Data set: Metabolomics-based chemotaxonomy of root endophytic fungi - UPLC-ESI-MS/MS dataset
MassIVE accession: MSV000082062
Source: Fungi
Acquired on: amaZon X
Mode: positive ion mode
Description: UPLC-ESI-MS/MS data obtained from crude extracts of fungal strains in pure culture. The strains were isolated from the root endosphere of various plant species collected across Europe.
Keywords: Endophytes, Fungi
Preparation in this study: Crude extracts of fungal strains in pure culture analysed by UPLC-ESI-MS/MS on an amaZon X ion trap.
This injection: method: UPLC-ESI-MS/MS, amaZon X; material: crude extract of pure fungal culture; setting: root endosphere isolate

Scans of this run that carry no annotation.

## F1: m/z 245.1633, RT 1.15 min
107.084 93
120.120 587
144.045 136
145.190 69
152.115 70
159.063 76
184.955 109
186.233 749
187.137 338
199.061 204
201.049 269
203.040 235
209.044 292
215.067 291
216.167 68
217.080 999
220.866 78
225.016 197
225.977 100
226.167 113
227.056 158
227.951 95

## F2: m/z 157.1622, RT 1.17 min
109.085 999
113.990 632

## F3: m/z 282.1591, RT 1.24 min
121.057 106
128.147 65
135.135 170
139.130 87
149.090 168
151.057 97
153.069 59
156.100 60
163.091 157
165.056 66
177.138 144
185.113 65
209.116 77
220.079 61
245.164 262
246.135 59
247.227 999
262.094 93
263.214 202
263.928 75
265.207 579
266.184 60

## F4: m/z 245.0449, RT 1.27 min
103.053 109
120.071 999
131.009 94
144.047 173
150.934 133
161.074 101
167.082 343
183.022 87
183.986 87
184.854 145
186.168 766
189.137 87
198.995 303
200.064 92
200.992 259
209.106 173
214.993 193
217.102 856
225.010 689
226.066 283
227.042 271
227.956 190

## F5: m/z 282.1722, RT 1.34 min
107.085 89
109.145 108
111.064 84
121.128 95
123.124 73
135.127 221
149.089 113
163.136 193
165.077 104
167.086 90
177.153 108
179.154 86
198.178 88
226.158 81
245.177 195
247.181 999
248.137 108
261.976 81
263.119 260
264.149 93
265.207 994
266.180 116

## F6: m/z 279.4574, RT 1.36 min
106.985 194
148.939 183
157.050 401
159.069 120
167.026 249
170.032 142
171.100 181
172.074 116
191.109 126
195.084 178
199.012 205
208.063 384
216.039 184
233.065 154
242.229 165
242.999 999
244.138 116
260.098 366
260.968 293
263.153 179
264.066 474
264.934 160

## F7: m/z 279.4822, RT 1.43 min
157.063 457
158.079 186
167.097 154
171.049 394
196.084 143
205.168 198
207.132 134
208.089 207
217.011 104
218.967 171
233.883 107
242.308 108
242.904 730
243.092 166
244.045 176
260.028 224
260.248 107
260.941 318
261.154 397
263.123 290
263.994 999
265.060 127

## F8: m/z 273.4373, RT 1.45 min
143.016 132
144.087 999
145.084 109
177.027 73
189.022 41
202.991 121
221.066 65
227.148 55
227.982 62
231.066 74
245.135 40
254.016 44
255.078 212
256.123 360
257.078 44

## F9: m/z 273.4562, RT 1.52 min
143.077 172
144.068 999
145.011 96
160.999 55
189.005 57
203.066 223
220.951 47
227.028 52
228.968 55
231.105 106
255.102 270
256.074 394
257.082 84

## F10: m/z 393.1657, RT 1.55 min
149.029 170
191.014 48
216.989 69
249.044 112
265.148 49
267.128 72
268.164 242
269.154 113
275.073 999
276.080 152
280.110 49
320.018 123
332.946 123
363.013 57
373.658 41
376.294 60
377.236 52

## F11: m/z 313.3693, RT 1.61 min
133.097 677
135.053 542
137.061 925
151.084 538
163.076 900
172.207 816
209.108 494
215.981 756
232.017 837
239.249 982
251.955 846
253.153 952
265.002 732
269.012 874
277.089 499
279.210 745
294.080 999
295.090 822
295.991 608
296.161 862
308.808 498
311.666 895

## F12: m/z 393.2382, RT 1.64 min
148.985 124
166.984 76
211.155 59
213.016 66
217.092 78
249.074 70
251.108 70
267.085 70
268.109 241
269.147 185
275.098 999
276.049 98
279.039 59
320.045 128
332.900 87
352.051 61
373.185 60
375.059 69
376.068 76
376.328 127
377.213 75
381.969 62

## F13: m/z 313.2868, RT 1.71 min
109.032 716
119.105 435
126.993 513
133.011 413
135.128 320
136.931 457
173.116 328
177.055 432
192.146 324
219.183 313
239.146 323
251.726 276
254.046 276
257.155 445
260.991 282
269.899 363
277.065 480
281.853 404
293.135 262
294.016 471
295.080 999
296.239 320

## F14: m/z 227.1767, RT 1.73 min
113.986 131
125.113 172
134.834 83
137.053 72
152.084 108
164.053 76
165.124 90
167.071 289
179.030 135
183.064 999
185.053 56
191.085 77
203.908 118
206.980 257
207.110 77
208.936 171
209.148 226
210.147 57

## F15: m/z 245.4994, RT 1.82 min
120.073 999
144.069 157
153.999 67
156.144 78
159.134 81
172.191 92
173.145 63
175.147 125
181.084 86
186.205 414
187.142 299
199.003 100
199.169 91
199.940 66
200.160 72
209.045 80
217.083 917
226.144 227
227.161 161
228.028 163
229.897 63
243.072 80

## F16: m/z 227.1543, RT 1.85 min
113.002 132
115.084 47
124.022 85
161.021 86
163.115 51
165.177 82
165.959 76
167.150 81
168.147 122
178.991 149
183.010 999
183.214 116
184.118 145
184.951 225
190.990 52
197.928 62
199.865 79
207.057 150
208.178 101
209.023 439
209.112 68
209.944 116

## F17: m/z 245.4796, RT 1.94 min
117.022 93
120.093 999
121.075 95
131.098 63
136.116 86
149.100 98
161.178 60
175.959 54
184.025 53
185.096 104
186.183 724
187.189 168
197.191 108
198.995 99
199.133 65
201.055 320
201.990 82
215.069 194
217.079 812
226.970 199
227.183 111
228.086 115

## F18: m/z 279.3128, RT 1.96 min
120.974 233
135.086 347
149.107 377
156.995 896
163.088 234
171.146 729
173.040 202
177.183 212
181.108 271
184.079 237
199.129 199
207.969 310
208.143 199
243.059 341
245.127 201
246.971 209
259.005 227
259.913 296
261.061 346
261.236 265
264.077 999
265.079 271

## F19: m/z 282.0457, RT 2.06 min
107.050 97
111.119 144
121.049 96
123.113 117
135.107 211
137.158 104
139.056 106
149.119 170
151.170 112
163.104 193
167.121 95
177.161 110
179.141 74
191.172 120
212.118 98
244.245 70
245.098 259
247.193 999
248.126 157
263.105 300
264.128 181
265.210 794

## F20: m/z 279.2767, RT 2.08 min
131.046 167
135.068 250
147.163 225
149.166 158
157.108 813
171.103 544
173.083 176
177.142 236
201.028 155
207.123 205
208.087 285
234.086 335
235.000 232
243.092 204
245.144 246
247.166 175
259.180 292
260.171 169
261.155 999
262.136 223
263.083 152
264.018 841

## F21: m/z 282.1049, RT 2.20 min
107.062 105
109.127 77
111.111 67
125.111 94
135.156 122
136.996 91
149.129 234
151.135 70
163.145 266
165.127 100
177.139 172
191.118 113
198.160 78
226.080 80
245.069 183
247.184 999
261.976 82
263.169 424
263.899 92
264.093 114
265.232 772
266.214 109

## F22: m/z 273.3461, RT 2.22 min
143.055 112
144.051 999
145.067 90
161.087 72
174.048 43
187.991 43
202.999 126
221.031 63
231.028 110
245.097 108
255.107 468
256.068 467
257.073 42

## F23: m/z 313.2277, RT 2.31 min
123.066 454
137.110 972
139.115 219
162.985 269
167.115 211
173.153 359
182.114 243
182.950 280
205.071 269
220.953 266
237.070 270
239.198 220
243.209 281
254.090 444
258.266 406
274.834 236
293.122 557
294.150 778
295.163 999
296.065 614
297.146 285
310.772 210

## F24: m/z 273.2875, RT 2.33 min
143.115 48
144.055 999
177.023 54
203.026 169
220.983 46
227.074 55
229.042 47
231.086 105
245.060 48
253.109 41
255.084 470
256.064 272
257.054 45

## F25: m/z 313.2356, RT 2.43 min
111.118 382
133.171 292
133.991 384
137.057 999
159.147 370
169.053 373
193.144 325
207.967 419
226.999 291
229.074 284
235.865 384
237.212 397
239.173 840
255.066 305
270.069 408
277.198 551
278.127 301
283.980 400
294.127 844
294.945 826
295.182 560
299.897 414

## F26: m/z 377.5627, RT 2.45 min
155.040 233
157.118 207
191.156 181
195.041 176
197.094 310
213.093 176
241.742 138
247.899 751
248.045 179
249.040 999
250.144 217
251.103 760
273.977 192
276.897 186
291.885 527
306.961 148
319.095 442
329.928 177
332.031 189
358.982 253
360.067 231
360.871 155

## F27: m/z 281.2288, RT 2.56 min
111.092 56
121.097 53
137.043 62
163.102 97
177.084 41
181.028 67
191.136 42
221.073 58
245.181 51
247.266 110
248.994 999
250.016 122
263.150 68
264.041 79
265.194 121

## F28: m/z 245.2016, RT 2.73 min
116.063 123
120.063 999
125.112 76
144.108 109
149.116 72
151.022 147
158.866 125
159.167 108
182.970 81
186.235 963
187.236 186
189.128 143
197.074 118
198.058 76
199.158 267
201.060 167
209.071 176
215.064 273
217.056 457
225.120 183
225.961 111
227.090 149

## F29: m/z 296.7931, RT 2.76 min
123.117 123
133.161 202
134.991 125
139.017 101
167.116 163
173.037 98
174.957 101
179.086 154
195.164 113
235.034 167
236.090 98
241.161 205
248.867 172
251.082 113
259.165 278
260.053 122
273.731 149
277.190 999
278.086 216
278.749 204
279.174 505
296.790 163

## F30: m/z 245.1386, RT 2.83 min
103.022 70
120.080 999
135.078 72
144.079 155
166.866 75
173.152 110
175.029 112
177.045 77
182.966 131
186.214 419
187.238 356
197.104 70
199.125 135
200.022 61
201.078 272
208.917 67
215.176 148
217.089 730
223.007 115
225.066 132
227.114 275
229.928 73

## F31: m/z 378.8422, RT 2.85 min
192.986 310
195.059 513
212.965 181
230.069 283
246.963 259
247.932 237
248.970 999
250.116 295
251.093 377
252.203 205
280.969 174
293.157 276
319.021 837
330.995 387
342.023 209
345.079 311
348.334 307
359.085 542
360.090 294
360.952 287
361.180 310
362.259 223

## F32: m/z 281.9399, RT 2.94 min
111.091 105
125.017 94
135.126 90
138.960 103
146.980 147
149.140 147
151.088 83
163.156 230
167.085 83
168.202 87
177.108 132
191.238 166
198.253 133
218.929 95
245.149 415
247.237 999
248.999 555
262.140 123
263.212 282
263.981 94
265.242 984
266.113 79

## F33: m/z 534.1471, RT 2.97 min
318.001 999
318.994 306
322.262 308
335.811 361
336.789 360
337.965 381
338.872 354
340.203 362
340.937 685
366.443 352
366.810 878
367.235 430
368.145 447
391.053 294
404.000 427
471.009 622
486.977 569
487.436 290
488.891 704
497.968 419
515.323 297
516.096 528

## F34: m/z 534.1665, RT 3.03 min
252.965 405
336.058 382
338.385 464
343.110 704
366.909 999
367.918 469
391.890 426
410.116 513
425.851 398
468.741 456
470.770 391
470.999 428
472.368 468
480.053 422
485.147 528
489.055 468
496.844 493
497.239 535
498.055 421
515.048 770
516.009 846
523.778 667

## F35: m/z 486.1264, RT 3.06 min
238.990 194
276.053 102
283.019 112
299.985 156
308.033 99
308.277 122
314.355 128
352.000 112
355.966 999
357.019 196
373.116 167
398.960 125
401.174 111
423.020 184
445.003 99
449.006 212
452.083 105
464.022 107
467.113 106
467.796 144
476.710 108
477.143 141

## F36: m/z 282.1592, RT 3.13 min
107.054 100
111.134 123
121.082 146
135.145 179
137.158 181
139.148 101
149.165 157
163.155 109
165.113 93
177.160 214
191.203 174
193.004 82
195.098 79
205.108 91
245.148 324
246.101 92
247.239 999
248.886 77
261.979 124
263.176 292
264.238 79
265.224 896

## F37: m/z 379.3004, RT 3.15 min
158.116 289
158.942 280
199.067 305
251.176 394
268.112 607
270.147 372
320.126 297
332.680 343
333.123 447
333.811 351
334.072 999
343.069 374
348.091 290
350.807 380
356.716 539
361.067 367
361.387 359
361.694 294
362.074 299
362.390 584
367.835 396
374.153 430

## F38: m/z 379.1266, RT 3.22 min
195.020 357
199.000 228
201.110 286
220.084 200
243.053 184
245.020 352
246.928 220
250.993 258
268.033 999
281.870 193
303.120 229
317.243 184
319.137 433
334.097 270
336.065 182
343.907 184
346.141 198
359.119 927
360.694 367
361.087 365
361.225 209
364.397 313

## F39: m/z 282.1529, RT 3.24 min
121.122 60
125.069 101
135.111 104
142.081 65
149.183 164
156.159 62
163.139 109
165.211 95
168.008 58
170.076 104
177.104 179
198.113 68
205.134 79
209.028 141
239.028 67
245.179 120
246.169 62
247.183 999
248.171 72
263.206 205
265.253 701
266.260 55

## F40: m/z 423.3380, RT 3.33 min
225.084 253
239.053 368
312.027 279
332.093 259
356.088 207
358.946 229
359.959 212
361.865 243
366.147 212
374.109 291
375.925 410
377.161 250
377.951 339
379.000 398
381.223 211
385.077 237
404.126 999
404.897 216
405.209 244
406.177 672
407.049 685
415.478 323

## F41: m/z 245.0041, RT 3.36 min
112.960 75
120.102 999
121.031 142
127.116 68
129.049 70
143.900 196
151.115 64
159.113 95
169.044 134
170.993 68
171.174 61
172.080 62
186.148 934
199.137 167
199.969 160
201.116 102
209.031 88
215.038 209
217.102 678
224.986 74
227.079 158
234.022 105

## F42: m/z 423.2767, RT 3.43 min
244.916 450
246.019 825
286.894 452
294.064 408
310.073 561
312.013 522
361.934 387
375.128 445
378.984 682
379.243 387
380.898 534
385.957 413
387.185 434
389.113 536
393.083 569
400.118 443
400.778 468
403.150 669
404.861 999
405.059 474
405.283 725
406.057 723

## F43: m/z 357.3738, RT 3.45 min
133.056 999
145.068 498
151.069 96
163.096 101
170.953 65
176.895 91
177.064 81
189.142 106
195.101 99
207.087 182
215.001 109
244.268 63
251.059 244
269.100 280
295.083 179
312.183 98
313.186 295
324.869 64
335.982 101
337.948 109
339.156 186
340.249 125

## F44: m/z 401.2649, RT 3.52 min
133.087 999
145.064 786
147.024 198
151.059 129
163.075 196
171.080 95
177.055 339
189.068 394
195.060 372
207.089 295
215.093 303
225.029 106
239.060 132
251.096 391
252.118 118
295.092 410
313.109 863
339.143 142
355.090 100
357.130 664
382.026 110
383.174 336

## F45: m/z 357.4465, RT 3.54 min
110.114 174
133.070 999
145.048 465
150.985 86
163.016 174
177.083 208
189.064 111
195.036 277
207.137 199
215.095 95
251.101 460
269.130 273
295.129 99
312.997 204
313.199 114
318.128 75
321.137 74
324.102 73
337.874 76
339.039 289
339.263 92
340.087 107

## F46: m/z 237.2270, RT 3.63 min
109.077 72
111.014 187
119.073 82
121.067 47
127.038 62
137.046 619
139.048 251
145.056 44
147.047 147
149.027 389
151.039 126
163.106 59
165.053 176
167.062 54
175.007 51
177.042 47
178.943 83
191.010 142
193.001 999
194.967 58
209.011 46
219.045 102

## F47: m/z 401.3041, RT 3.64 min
133.077 760
145.060 323
146.066 58
163.047 99
177.062 204
189.051 232
193.013 92
195.073 185
207.097 172
215.061 126
221.073 64
237.061 999
237.995 137
239.090 110
251.076 346
295.093 194
313.175 231
339.113 80
357.134 374
383.112 200
385.128 60
392.054 161

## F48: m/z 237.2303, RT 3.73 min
107.096 43
111.047 118
119.083 59
135.044 41
137.078 565
138.993 123
147.060 133
148.977 651
150.974 99
153.007 61
155.037 42
165.008 195
167.053 134
172.986 58
178.963 98
191.026 152
193.003 999
195.029 42
208.980 95
219.076 49

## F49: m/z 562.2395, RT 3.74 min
296.959 154
429.897 263
441.947 149
446.912 999
447.151 153
447.973 214
457.062 331
470.982 208
479.078 209
486.899 670
487.915 200
500.926 267
503.936 874
505.027 316
515.023 677
516.095 260
524.948 231
527.051 180
529.078 357
543.989 316
545.092 192
553.491 165

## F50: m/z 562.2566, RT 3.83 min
274.978 999
307.082 284
309.008 462
311.055 290
337.148 235
433.863 239
446.889 427
462.859 248
486.999 404
497.928 231
500.021 243
501.049 334
503.927 275
507.148 221
514.929 297
515.232 212
517.083 249
528.279 217
528.900 258
543.059 243
544.167 312
545.088 275

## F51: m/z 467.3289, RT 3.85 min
171.043 58
217.041 66
273.104 73
276.023 84
334.981 56
356.130 109
361.050 78
376.178 54
379.104 143
405.197 124
406.960 61
413.209 52
423.184 641
424.170 99
433.083 100
445.187 264
446.205 724
446.788 51
447.241 999
448.173 273
449.263 297
451.104 54

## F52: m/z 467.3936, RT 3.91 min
205.022 52
235.990 48
294.334 47
317.209 96
356.127 141
361.210 43
362.187 102
379.022 67
403.303 91
405.147 107
406.023 60
406.960 48
418.055 124
423.160 999
424.286 43
425.367 85
430.147 136
437.334 54
448.115 205
449.223 216
450.113 81
451.210 64

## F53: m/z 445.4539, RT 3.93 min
133.102 949
145.101 605
163.087 169
171.115 134
177.039 827
189.051 505
195.073 239
207.056 382
214.994 314
221.042 211
233.034 136
239.111 423
251.087 537
295.129 701
313.128 126
339.141 494
357.159 983
383.125 204
401.188 999
402.175 140
427.167 275
427.972 126

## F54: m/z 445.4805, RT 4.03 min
133.051 999
145.059 444
146.037 99
171.042 122
177.050 434
189.023 539
195.098 255
207.117 253
215.103 381
221.036 137
239.113 484
251.146 445
283.102 167
295.094 309
313.155 91
339.115 354
357.141 475
383.146 220
384.051 97
401.175 844
402.219 131
427.106 108

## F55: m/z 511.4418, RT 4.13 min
242.959 79
249.053 187
275.022 77
288.928 76
335.054 127
345.116 88
360.408 92
361.147 71
379.180 126
405.151 138
406.147 58
416.960 79
423.229 135
432.341 111
448.084 153
449.209 86
467.181 999
467.865 69
468.346 219
469.023 87
481.053 72
492.241 227

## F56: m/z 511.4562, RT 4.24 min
258.053 56
269.959 159
275.084 89
317.225 115
335.115 108
350.147 183
361.022 55
378.084 151
379.232 80
394.928 104
397.928 121
405.165 543
421.147 54
428.959 88
434.115 187
449.335 101
466.023 54
467.167 999
468.203 166
475.182 211
492.171 167
493.098 260

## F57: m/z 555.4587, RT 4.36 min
272.928 80
300.928 200
301.151 313
302.959 141
361.117 132
394.272 81
425.209 78
448.084 79
449.209 155
450.086 183
467.111 322
468.147 140
493.327 190
494.116 113
511.201 999
511.961 116
512.251 278
523.928 184
527.990 159
536.209 97
537.094 203
537.977 90

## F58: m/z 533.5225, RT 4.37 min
177.095 997
188.992 663
195.059 637
215.122 899
221.094 712
231.042 148
239.054 354
251.041 412
265.084 161
283.097 468
284.165 168
295.166 437
296.166 280
327.186 355
339.187 999
340.023 217
383.199 257
445.179 495
446.144 135
489.178 885
490.209 258
515.098 578

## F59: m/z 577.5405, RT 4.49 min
177.053 505
188.993 248
215.083 248
221.076 142
233.124 164
239.107 166
251.117 155
266.148 135
283.123 396
295.055 207
339.133 520
359.179 121
364.746 189
401.219 126
445.242 110
446.209 110
471.233 202
489.176 292
490.310 122
533.207 999
534.094 113
559.247 108

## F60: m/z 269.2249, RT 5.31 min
111.114 71
137.085 51
141.028 442
165.123 158
173.105 44
174.141 45
175.060 81
179.098 72
195.106 56
205.105 76
207.059 501
209.092 577
219.069 127
225.052 288
233.105 344
249.152 64
251.069 999
252.069 78

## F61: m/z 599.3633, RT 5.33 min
260.084 183
319.137 262
331.065 185
339.085 191
379.088 191
464.810 189
493.055 314
494.928 287
511.162 231
516.067 197
519.005 369
526.491 248
551.273 282
555.203 996
561.182 240
562.059 484
566.153 615
580.046 999
580.978 506
581.225 397
582.071 657
583.018 369

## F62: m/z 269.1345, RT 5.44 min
111.065 196
139.007 393
141.100 423
154.992 97
165.119 244
175.053 160
177.058 139
181.045 207
185.042 152
191.125 134
195.040 154
205.062 466
207.080 723
209.068 670
219.076 478
221.044 267
223.032 211
225.054 285
233.093 410
245.001 126
249.055 290
251.119 999

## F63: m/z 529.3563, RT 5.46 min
269.077 999
270.088 153
283.020 190
292.990 70
303.947 61
339.063 229
368.089 87
383.132 394
384.155 99
385.082 95
453.961 65
466.179 86
467.182 77
473.273 69
484.160 69
493.189 86
495.204 64
510.087 219
511.114 373
512.173 243
513.208 90
520.236 211
